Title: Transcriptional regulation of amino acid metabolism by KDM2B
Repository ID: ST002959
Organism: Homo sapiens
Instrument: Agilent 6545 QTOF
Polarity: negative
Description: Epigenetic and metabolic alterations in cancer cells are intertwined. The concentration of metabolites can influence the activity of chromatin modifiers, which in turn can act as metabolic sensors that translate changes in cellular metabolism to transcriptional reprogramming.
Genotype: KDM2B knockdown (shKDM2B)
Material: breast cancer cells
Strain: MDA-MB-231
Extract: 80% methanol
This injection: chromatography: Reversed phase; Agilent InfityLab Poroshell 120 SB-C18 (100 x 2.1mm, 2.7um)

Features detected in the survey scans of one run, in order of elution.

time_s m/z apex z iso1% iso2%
106 524.9874 9.0e4 - - -
106 617.0046 5.3e4 - - -
106 884.0663 5.3e4 - - -
106 361.0386 5.0e4 - - -
106 235.0076 4.1e4 - - -
106 274.0254 4.1e4 - - -
106 607.9116 3.6e4 - - -
107 332.9608 2.0e5 - - -
107 203.0484 1.8e5 - - -
107 275.0219 1.8e5 - - -
107 448.9924 1.8e5 - - -
107 408.0111 1.2e5 - - -
107 390.9446 1.2e5 - - -
107 293.0317 1.1e5 - - -
107 291.0531 1.1e5 - - -
107 443.0206 9.5e4 1 27 -
107 330.9160 8.3e4 - - -
107 619.0368 7.1e4 - - -
107 348.9763 6.2e4 - - -
107 625.9471 5.6e4 - - -
107 503.0060 4.6e4 - - -
107 412.9271 4.5e4 - - -
107 275.9970 4.4e4 - - -
107 603.9649 3.9e4 - - -
107 104.0338 3.8e4 - - -
107 185.0560 3.7e4 - - -
107 264.9517 3.6e4 - - -
107 216.0190 2.1e5 - - -
107 328.9184 1.2e5 - - -
107 296.9627 7.3e4 - - -
107 308.9342 6.4e4 - - -
107 741.9811 6.4e4 - - -
107 263.0215 6.3e4 - - -
107 228.0638 5.6e4 - - -
107 460.9539 4.7e4 - - -
107 265.0859 4.0e4 - - -
107 305.0307 3.5e4 - - -
108 261.0230 1.3e5 - - -
108 306.9365 1.0e5 - - -
108 585.9291 7.3e4 - - -
108 549.9524 6.0e4 - - -
108 286.9340 4.9e4 - - -
108 244.9232 3.8e4 - - -
109 158.0133 1.0e5 - - -
109 507.1396 9.3e4 - - -
109 424.9774 9.1e4 - - -
109 463.9996 5.3e4 - - -
109 266.9054 3.9e4 - - -
109 576.9101 3.6e4 - - -
109 164.9560 2.4e5 - - -
109 302.0993 2.4e5 - - -
109 289.0673 2.4e5 - - -
109 243.0616 1.5e5 - - -
109 198.9168 1.4e5 - - -
109 434.1346 1.2e5 1 15 -
109 180.9721 9.5e4 - - -
109 150.8854 7.2e4 - - -
109 234.8941 7.0e4 - - -
109 212.8859 5.6e4 - - -
109 604.9054 4.9e4 - - -
109 682.1396 4.8e4 - - -
109 232.9438 4.1e4 - - -
109 214.8829 3.7e4 - - -
109 119.9455 3.6e4 - - -
110 142.9949 2.5e5 - - -
110 150.0548 2.5e5 - - -
110 132.9450 1.7e5 - - -
110 206.0396 1.4e5 - - -
110 113.9875 7.6e4 - - -
110 660.1561 6.2e4 - - -
110 295.0701 6.1e4 - - -
110 170.9432 4.9e4 - - -
110 503.9593 4.7e4 - - -
110 266.0841 4.4e4 - - -
110 368.0785 4.3e4 - - -
110 238.9311 4.1e4 - - -
110 256.8761 3.9e4 - - -
111 131.0336 8.1e4 - - -
111 166.0497 7.7e4 - - -
111 152.8824 6.4e4 - - -
111 231.0982 4.5e4 - - -
111 236.0536 4.0e4 - - -
112 526.0891 2.2e5 1 21 39
112 162.8379 8.6e4 - - -
112 558.0984 6.9e4 1 26 -
112 213.8885 5.0e4 - - -
112 504.1069 3.7e4 - - -
112 500.1186 1.4e5 1 23 -
112 566.1084 1.2e5 - - -
112 548.0701 1.2e5 1 27 42
112 358.0760 1.1e5 - - -
112 154.0609 7.8e4 - - -
112 160.8407 7.7e4 - - -
112 554.1234 6.0e4 - - -
112 646.0742 4.2e4 - - -
112 215.8858 3.5e4 - - -
113 348.0467 1.6e5 - - -
113 225.0612 7.0e4 - - -
113 388.0655 6.3e4 - - -
113 350.0437 5.4e4 - - -
114 310.0535 2.8e5 - - -
114 264.0103 1.7e5 - - -
114 240.0482 1.3e5 - - -
114 243.9521 1.1e5 - - -
114 342.0442 9.9e4 - - -
114 253.9807 9.8e4 - - -
114 245.9490 7.0e4 - - -
114 466.0508 5.2e4 - - -
114 396.9737 5.1e4 - - -
114 346.0301 4.7e4 - - -
114 270.0052 4.0e4 - - -
114 362.0683 4.0e4 - - -
114 200.0557 1.4e5 - - -
114 147.0287 1.2e5 - - -
114 213.0122 1.1e5 - - -
114 619.1542 1.0e5 - - -
114 421.1030 8.3e4 - - -
114 641.1362 7.0e4 - - -
114 88.0025 6.5e4 - - -
114 305.9527 6.4e4 - - -
114 394.9768 6.2e4 - - -
114 405.0010 4.0e4 - - -
115 138.0182 2.4e5 - - -
115 441.1128 2.2e5 - - -
115 327.9599 1.9e5 - - -
115 326.0919 1.8e5 - - -
115 204.0327 1.5e5 - - -
115 292.8711 1.5e5 - - -
115 201.9668 9.9e4 - - -
115 419.1309 5.6e4 - - -
115 238.0385 4.3e4 - - -
115 286.8814 4.1e4 - - -
115 235.0623 4.0e4 - - -
115 438.1187 3.7e4 - - -
116 347.0474 3.1e5 - - -
116 174.0396 2.9e5 - - -
116 581.1092 2.6e5 1 25 -
116 231.0300 1.3e5 - - -
116 227.9600 1.2e5 - - -
116 377.0356 7.7e4 - - -
116 205.0516 7.6e4 - - -
116 358.1255 7.1e4 - - -
116 115.0387 7.0e4 - - -
116 349.9421 6.1e4 - - -
116 687.9431 5.9e4 - - -
116 82.0282 5.9e4 - - -
116 457.1006 5.6e4 - - -
116 206.0471 5.6e4 - - -
116 124.0060 4.8e4 - - -
116 407.1239 4.4e4 - - -
116 94.0283 4.2e4 - - -
116 170.9897 4.2e4 - - -
116 150.0161 4.1e4 - - -
116 288.1199 4.0e4 - - -
116 427.0252 4.0e4 - - -
116 357.0021 3.8e4 - - -
116 175.0408 3.3e5 - - -
116 399.0190 2.0e5 - - -
116 126.0187 1.9e5 - - -
116 158.0448 1.3e5 - - -
116 488.0439 1.2e5 - - -
116 657.0141 1.1e5 - - -
116 424.0674 1.1e5 - - -
116 446.0580 9.0e4 - - -
116 554.0196 9.0e4 - - -
116 308.0990 8.0e4 - - -
116 498.0720 7.8e4 - - -
116 233.9782 7.7e4 - - -
116 755.0766 7.7e4 - - -
116 593.0422 7.3e4 - - -
116 178.0154 7.2e4 - - -
116 678.9948 6.5e4 - - -
116 242.0279 6.4e4 - - -
116 341.0298 5.9e4 - - -
116 352.9924 5.9e4 - - -
116 311.1010 5.7e4 - - -
116 732.1351 5.7e4 - - -
116 211.9957 5.1e4 - - -
116 163.0044 5.1e4 - - -
116 440.0398 4.8e4 - - -
116 592.1376 4.7e4 - - -
116 172.0412 4.2e4 - - -
116 224.0170 4.1e4 - - -
116 84.0439 3.5e4 - - -
116 241.0101 3.4e4 - - -
117 133.0493 1.7e5 - - -
117 137.0341 1.7e5 - - -
117 98.9476 1.4e5 - - -
117 190.0170 8.4e4 - - -
117 102.0182 5.1e4 - - -
117 237.0418 4.4e4 - - -
118 444.0701 3.5e5 1 19 -
118 219.0309 6.4e4 - - -
118 435.1181 3.7e4 - - -
119 567.9148 1.6e5 - - -
119 201.8012 1.2e5 - - -
119 126.9347 4.0e4 - - -
119 311.0859 8.0e4 - - -
119 193.8146 5.3e4 - - -
119 438.0824 3.8e4 - - -
120 116.9271 1.3e5 - - -
120 387.2247 3.9e4 - - -
120 294.1587 8.1e4 - - -
120 218.0197 7.0e4 - - -
120 180.9721 4.9e4 - - -
120 292.1665 4.4e4 - - -
121 154.9270 1.9e5 - - -
121 116.0339 1.9e5 - - -
121 295.0929 1.2e5 - - -
121 157.0105 1.2e5 - - -
121 164.9560 1.1e5 - - -
121 285.1065 8.4e4 - - -
121 368.1438 6.7e4 - - -
121 321.0762 4.7e4 - - -
121 106.0212 4.5e4 - - -
121 485.1018 3.5e4 - - -
122 378.0981 2.1e5 1 12 -
122 245.0776 6.1e4 - - -
122 315.0960 5.1e4 - - -
122 253.0959 4.0e4 - - -
122 264.1484 3.8e4 - - -
122 339.0803 6.7e4 - - -
122 677.0906 6.3e4 - - -
123 346.0560 9.4e4 - - -
123 569.5581 8.1e4 2 50 -
123 278.0257 7.7e4 - - -
123 644.1180 7.3e4 2 46 -
123 939.2050 4.8e4 2 94 -
123 753.0842 3.7e4 - - -
123 665.0632 3.5e4 - - -
124 338.0657 3.5e5 - - -
124 709.1213 3.2e5 1 26 10
124 377.1205 2.3e5 - - -
124 917.2185 2.1e5 2 82 -
124 649.1000 1.7e5 1 28 21
124 182.9904 1.5e5 - - -
124 322.0717 1.5e5 - - -
124 731.1032 1.3e5 1 21 11
124 928.2114 1.1e5 2 91 -
124 292.0481 7.8e4 - - -
124 585.0220 7.0e4 2 47 -
124 203.1026 5.5e4 - - -
124 966.2084 5.4e4 - - -
124 633.6298 4.4e4 - - -
124 326.0488 4.4e4 - - -
124 627.1402 4.3e4 - - -
124 628.1456 4.3e4 - - -
124 320.0920 4.2e4 - - -
124 630.1190 4.0e4 2 47 -
124 875.6345 3.5e4 2 106 -
124 231.0139 3.4e4 - - -
125 170.0449 2.9e5 - - -
125 399.1016 1.6e5 - - -
125 272.0174 9.3e4 - - -
125 286.0335 9.1e4 - - -
125 304.0608 8.4e4 - - -
125 864.6431 8.4e4 2 110 -
125 267.9965 8.0e4 - - -
125 397.0918 7.9e4 1 19 -
125 308.0158 6.7e4 - - -
125 844.1722 6.2e4 - - -
125 789.0891 5.4e4 1 35 -
125 163.0234 5.0e4 - - -
125 102.0545 8.2e4 - - -
125 354.0616 6.6e4 - - -
125 293.0815 6.2e4 - - -
125 276.0160 4.8e4 - - -
125 340.0587 4.4e4 - - -
125 265.9869 4.0e4 - - -
125 421.0842 3.7e4 - - -
125 671.0820 3.6e4 - - -
126 174.0397 7.5e4 - - -
126 413.0943 5.4e4 - - -
126 360.1419 4.6e4 - - -
127 432.1253 3.5e5 1 17 -
127 319.0789 2.6e5 - - -
127 359.0729 1.5e5 - - -
127 299.0374 1.4e5 - - -
127 452.0990 7.9e4 - - -
127 391.1129 7.5e4 1 38 -
127 379.9915 6.1e4 - - -
127 327.0237 2.1e5 - - -
127 111.0185 2.0e5 - - -
127 226.0716 1.9e5 - - -
127 341.0386 1.9e5 - - -
127 212.0556 1.7e5 - - -
127 346.1254 1.5e5 1 16 -
127 150.0549 1.4e5 - - -
127 399.0956 1.4e5 - - -
127 357.0550 1.3e5 - - -
127 218.0395 1.2e5 - - -
127 372.1051 1.0e5 - - -
127 228.0873 8.8e4 - - -
127 333.0935 7.8e4 - - -
127 329.0201 6.9e4 - - -
127 230.0663 6.6e4 - - -
127 311.0501 6.1e4 - - -
127 163.0384 6.0e4 - - -
127 253.9990 5.5e4 - - -
127 572.1185 4.1e4 - - -
127 122.0233 3.7e4 - - -
127 200.0558 3.7e4 - - -
127 310.0248 3.5e4 - - -
127 344.1103 3.5e4 - - -
127 495.1169 3.5e4 - - -
128 300.0257 1.5e5 - - -
128 265.0499 9.6e4 - - -
128 110.0234 9.0e4 - - -
128 586.1774 8.3e4 1 32 -
128 451.1095 5.9e4 - - -
128 245.0776 5.4e4 - - -
128 269.0588 5.4e4 - - -
128 405.1047 4.5e4 - - -
129 435.1185 2.8e5 1 15 -
129 441.0808 1.2e5 - - -
129 316.0410 1.1e5 - - -
129 264.0277 6.5e4 - - -
129 400.0031 6.1e4 - - -
129 545.0986 5.2e4 - - -
129 410.0316 5.1e4 - - -
129 440.0224 4.1e4 - - -
129 457.1004 3.9e4 - - -
129 418.0409 5.9e4 - - -
130 99.0073 3.3e5 - - -
130 247.0390 1.6e5 - - -
130 187.1078 5.7e4 - - -
131 330.0355 3.1e5 1 9 41
131 185.0060 3.0e5 - - -
131 257.0275 1.3e5 1 11 -
131 236.9778 8.2e4 - - -
131 196.9593 5.3e4 - - -
131 326.0485 4.8e4 - - -
131 214.9957 4.5e4 - - -
131 352.0175 3.6e4 - - -
132 163.0047 4.0e4 - - -
132 189.0205 1.6e5 - - -
132 378.0963 1.4e5 - - -
132 277.8607 9.6e4 - - -
132 380.0931 4.6e4 1 21 -
132 166.0135 3.5e4 - - -
133 481.9776 3.0e5 - - -
133 132.9450 1.1e5 - - -
133 261.0277 1.0e5 - - -
133 288.1198 8.6e4 - - -
133 279.8581 8.1e4 - - -
133 274.9999 6.2e4 - - -
134 342.1194 3.1e5 - - -
134 245.1141 1.8e5 1 12 -
134 285.0728 4.8e4 - - -
134 325.0651 5.5e4 - - -
134 192.0691 3.6e4 - - -
135 178.0165 8.6e4 - - -
135 235.9259 4.9e4 - - -
135 94.9235 3.0e5 - - -
135 522.9872 6.9e4 1 30 -
135 207.8360 5.6e4 - - -
135 206.0472 4.5e4 - - -
136 201.8015 1.1e5 - - -
136 205.8391 7.1e4 - - -
136 213.8885 6.1e4 - - -
136 231.1344 5.8e4 1 12 -
136 215.8858 3.6e4 - - -
136 193.8146 6.2e4 - - -
136 221.8510 3.7e4 - - -
136 223.8484 3.5e4 - - -
137 139.0059 5.8e4 - - -
138 142.9950 1.9e5 - - -
138 418.0713 4.7e4 - - -
138 400.0332 3.7e4 - - -
139 336.0874 3.3e5 1 12 5
139 164.9560 1.3e5 - - -
139 543.9659 6.8e4 1 14 -
139 795.1798 6.4e4 1 36 13
139 217.1186 6.0e4 - - -
139 358.0689 4.0e4 - - -
139 410.0612 3.8e4 - - -
140 198.0737 2.0e5 1 8 -
140 386.0957 1.7e5 2 30 -
140 190.0008 1.5e5 - - -
140 229.0823 8.1e4 - - -
141 257.0781 2.9e5 - - -
141 98.9476 1.0e5 - - -
141 162.8380 8.9e4 - - -
141 120.0143 5.3e4 - - -
141 166.0267 5.0e4 - - -
141 260.0454 4.9e4 - - -
141 234.0784 4.6e4 - - -
141 215.0324 4.0e4 1 18 -
141 156.0825 3.7e4 - - -
141 258.1459 1.5e5 1 11 -
141 513.0974 1.5e5 1 24 8
141 276.0173 8.2e4 1 12 -
141 203.0338 7.5e4 - - -
141 218.0303 6.1e4 - - -
141 123.0090 4.7e4 - - -
141 689.9956 4.6e4 1 25 -
141 219.0268 4.6e4 - - -
141 265.9887 4.4e4 - - -
141 170.8321 4.3e4 - - -
141 292.9258 4.1e4 - - -
